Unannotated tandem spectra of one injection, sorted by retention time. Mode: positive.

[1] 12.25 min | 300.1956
mz: 118.0641,130.0643,144.0801,172.0758,173.0829,174.0892,184.0752,186.0910,198.0912,212.1071,298.2157,300.1959
norm. int.: 3.56,3.66,6.27,11.98,25.85,6.31,8.98,4.09,9.91,5.97,14.45,100.00

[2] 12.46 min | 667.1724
mz: 318.0576,319.0656,320.0689,334.0889,335.0919,336.0905,667.1695
norm. int.: 2.19,13.68,2.01,100.00,20.74,5.02,34.11

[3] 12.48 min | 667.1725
mz: 318.0589,319.0656,320.0688,334.0890,335.0921,336.0897,667.1692
norm. int.: 2.41,11.25,2.23,100.00,22.05,4.96,31.32

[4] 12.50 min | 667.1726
mz: 318.0583,319.0663,320.0696,334.0897,335.0934,336.0891,667.1714
norm. int.: 2.25,12.21,2.83,100.00,21.02,4.34,30.76

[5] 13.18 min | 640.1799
mz: 161.0055,261.0733,271.0573,289.0682,291.0471,292.0498,292.0965,306.0701,307.0720,317.0629,318.0681,318.1107,319.0428,334.0652,337.0877,349.0885,350.0917,351.0919
norm. int.: 7.97,10.35,7.58,13.04,71.09,14.79,16.78,32.79,5.67,48.05,11.63,19.08,14.62,21.06,5.95,100.00,22.49,6.37

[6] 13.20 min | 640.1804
mz: 161.0054,261.0730,271.0593,289.0680,291.0473,292.0509,292.0970,306.0701,307.0742,317.0632,318.0674,318.1125,319.0436,334.0659,335.0700,337.0898,349.0890,350.0919
norm. int.: 8.69,10.28,6.82,11.74,74.12,15.05,17.66,33.40,6.87,47.41,10.16,20.47,13.43,22.79,5.59,7.45,100.00,22.64

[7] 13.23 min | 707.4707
mz: 333.2039,334.2067,365.2296,366.2334
norm. int.: 29.17,5.22,100.00,22.34

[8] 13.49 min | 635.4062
mz: 83.0858,97.1012,120.0441,121.0473,181.1583,182.1622,318.2057,319.2087
norm. int.: 2.93,3.65,100.00,8.13,18.09,2.37,40.62,8.76

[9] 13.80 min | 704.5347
mz: 237.1415,362.2570,362.7595,365.2652,366.2699,533.3930,533.8957,534.3994
norm. int.: 4.07,19.03,6.45,100.00,14.82,17.03,18.47,4.18

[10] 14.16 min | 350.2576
mz: 95.0858,112.0277,131.0017,231.1435,239.2376,295.1936,313.2054,313.2730,331.2146,350.2567
norm. int.: 8.86,13.87,27.49,17.38,18.32,23.45,12.04,25.37,10.30,100.00

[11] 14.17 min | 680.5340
mz: 231.1422,350.2577,350.7593,351.2600,353.2657,354.2693,515.3955,515.8971,516.3988
norm. int.: 7.71,39.97,19.80,4.28,100.00,14.67,20.81,14.94,4.55

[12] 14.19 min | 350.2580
mz: 112.0284,131.0018,231.1423,239.2368,295.1945,313.2056,313.2733,314.2787,331.2182,350.2568
norm. int.: 19.02,42.99,16.03,23.22,25.34,20.17,28.27,10.96,17.55,100.00

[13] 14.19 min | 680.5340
mz: 231.1427,350.2581,350.7598,351.2602,353.2660,354.2696,515.3952,515.8965,516.3974
norm. int.: 9.42,47.09,19.90,5.42,100.00,17.40,22.24,14.53,5.46

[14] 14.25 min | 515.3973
mz: 85.1016,95.0860,112.0285,131.0016,223.0491,231.1432,295.1943,296.1965,313.2059,331.2161,350.2574,350.7596,351.2605,387.2420,388.2456,515.3956
norm. int.: 6.34,4.04,29.37,13.33,21.52,39.89,19.53,3.70,10.86,6.87,100.00,35.40,11.43,17.97,4.40,34.45

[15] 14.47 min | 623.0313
mz: 331.9549,393.9706,415.9748,455.9890,477.9932,540.0043,558.0154,623.0306
norm. int.: 28.24,36.33,26.26,31.02,32.85,87.83,29.74,100.00

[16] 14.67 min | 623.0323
mz: 167.1426,331.9566,393.9696,477.9880,540.0061,623.0299
norm. int.: 33.63,36.30,42.42,34.85,76.02,100.00

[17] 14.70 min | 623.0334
mz: 393.9717,455.9889,477.9880,540.0063,558.0143,623.0292
norm. int.: 40.23,40.47,57.07,94.45,34.95,100.00

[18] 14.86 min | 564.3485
mz: 102.0917,282.1852,283.1882,284.2004,311.2961,368.3550,564.3461
norm. int.: 4.03,100.00,19.30,11.74,6.96,6.96,8.54

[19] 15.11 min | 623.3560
mz: 243.0604,274.9333,289.9417,328.1629,329.9592,331.9549,351.9604,353.9561,393.9708,413.9771,415.9736,455.9883,475.9944,477.9879,540.0068,558.0166,621.3382,623.3539
norm. int.: 4.07,4.27,6.07,4.46,4.98,8.47,8.24,5.17,14.99,10.81,8.54,11.92,11.19,17.56,26.42,10.45,8.29,100.00

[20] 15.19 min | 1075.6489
mz: 505.3290,506.3315,549.3175,550.3214,551.3243,809.4725,809.9743,1075.6445
norm. int.: 29.61,8.87,100.00,30.74,5.43,2.27,2.82,2.12

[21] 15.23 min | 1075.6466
mz: 167.1434,505.3288,506.3326,549.3182,550.3216,551.3247,809.4713,809.9747,810.4759
norm. int.: 3.24,23.22,7.97,100.00,31.27,5.02,3.51,4.75,3.30

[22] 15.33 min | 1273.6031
mz: 581.2433,582.2466,637.3054,638.3088,639.3127,1273.6023
norm. int.: 14.59,4.09,100.00,35.38,6.83,53.56

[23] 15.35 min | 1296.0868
mz: 637.3066,638.3100,659.2874,659.7871,660.2911,661.2941,974.9579,975.4583,975.9614,977.4357,977.9362,978.4397,978.9415,1293.0942,1293.6055,1294.1067,1296.0857
norm. int.: 13.64,6.23,100.00,2.63,34.96,6.60,4.44,5.81,3.42,17.30,21.24,11.92,4.67,5.13,8.31,5.79,32.89

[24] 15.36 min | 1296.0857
mz: 637.3068,638.3090,659.2877,659.7896,660.2914,661.2938,974.9573,975.4582,975.9595,977.4357,977.9368,978.4385,978.9401,1293.0956,1293.6002,1294.1024,1296.0856
norm. int.: 13.44,5.21,100.00,3.99,36.38,6.93,3.97,5.11,2.75,18.30,19.15,12.52,4.40,5.22,8.31,5.75,32.03

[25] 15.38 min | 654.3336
mz: 147.1173,239.0472,337.0246,393.0872,525.1813,526.1827,581.2444,582.2474,637.3033,638.3077
norm. int.: 9.53,5.05,27.76,33.42,19.60,4.53,36.28,10.27,100.00,36.77

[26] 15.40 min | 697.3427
mz: 147.1170,239.0479,337.0233,338.0275,393.0866,394.0898,469.1189,525.1815,526.1837,581.2436,582.2469,637.3044,638.3078,639.3090,659.2867,660.2895
norm. int.: 7.10,5.54,24.89,3.39,36.62,6.04,6.62,24.65,5.61,48.39,16.10,100.00,35.82,6.82,33.30,10.98

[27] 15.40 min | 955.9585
mz: 525.1818,581.2437,582.2465,637.3047,638.3086,639.3112
norm. int.: 2.48,30.22,7.24,100.00,34.35,7.13

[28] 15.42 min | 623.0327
mz: 125.9914,269.9365,289.9431,300.1953,301.1998,329.1720,331.9532,351.9608,393.9707,413.9772,415.9736,455.9886,475.9949,477.9899,540.0071,558.0161,621.3120,623.0320
norm. int.: 11.99,12.97,15.94,77.20,16.02,17.08,29.96,18.80,43.53,29.01,24.33,29.89,33.17,42.33,79.61,31.40,36.72,100.00

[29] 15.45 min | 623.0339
mz: 269.9380,289.9433,300.1961,301.1989,329.1717,331.9542,351.9617,393.9710,413.9777,415.9752,455.9868,475.9941,477.9889,540.0056,541.0077,558.0159,621.3130,623.0317
norm. int.: 11.22,20.10,78.32,20.68,17.53,30.83,17.27,35.61,20.39,15.77,30.98,30.62,49.58,82.83,13.31,30.74,23.63,100.00

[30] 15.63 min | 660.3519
mz: 197.0445,317.1362,472.2084,660.3478
norm. int.: 35.45,12.34,4.46,100.00

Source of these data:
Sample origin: Burkholderia
Mass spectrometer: impact
Preparation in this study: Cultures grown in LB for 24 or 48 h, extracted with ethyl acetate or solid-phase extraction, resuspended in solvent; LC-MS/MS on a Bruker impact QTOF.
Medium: LB
Time: 24 h
Strain: Burkholderia multivorans CF-1
Extract: ethyl acetate
Dataset: Burkholderia trimethoprim LB
MassIVE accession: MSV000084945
